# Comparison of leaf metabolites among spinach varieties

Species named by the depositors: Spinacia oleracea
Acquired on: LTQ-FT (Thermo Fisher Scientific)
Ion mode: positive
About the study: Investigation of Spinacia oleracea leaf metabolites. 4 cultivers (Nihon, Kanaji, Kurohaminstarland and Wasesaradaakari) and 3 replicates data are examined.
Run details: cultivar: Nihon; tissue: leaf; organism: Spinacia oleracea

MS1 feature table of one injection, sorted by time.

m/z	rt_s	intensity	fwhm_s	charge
379.038	647	1.8e4	9	-
249.206	647	1.7e4	36	-
380.300	647	9.5e3	27	-
223.107	648	1.4e4	17	-
394.322	648	7.6e3	18	-
377.041	650	2.5e4	17	-
182.081	650	1.6e4	14	-
810.898	650	1.2e4	15	-
188.019	650	9.3e3	43	-
613.158	652	4.7e4	15	-
173.128	652	3.9e4	37	1
266.232	652	3.4e4	8	-
236.184	652	1.5e4	15	-
307.584	652	1.3e4	11	-
609.302	652	4.7e3	29	-
391.284	654	1.6e4	72	-
304.640	654	7.9e3	28	-
378.042	656	8.5e3	15	-
811.380	656	6.6e3	98	-
266.232	658	3.7e4	20	-
493.116	658	7.3e3	39	-
307.078	658	5.8e3	13	-
610.273	658	4.3e3	15	-
224.185	660	1.3e4	18	-
539.618	660	1.0e4	47	-
811.401	660	9.7e3	18	-
811.918	664	2.1e4	93	-
236.184	664	1.7e4	9	-
553.260	664	1.0e4	72	-
143.118	665	1.3e4	52	-
539.628	670	8.6e3	32	-
223.108	670	7.0e3	24	-
377.034	670	2.6e3	11	-
378.026	672	1.1e4	59	-
195.087	672	8.9e3	76	-
469.353	674	1.5e4	28	-
143.118	674	1.1e4	23	-
199.192	674	6.7e3	34	-
308.091	678	7.7e3	34	-
236.184	680	1.9e4	16	-
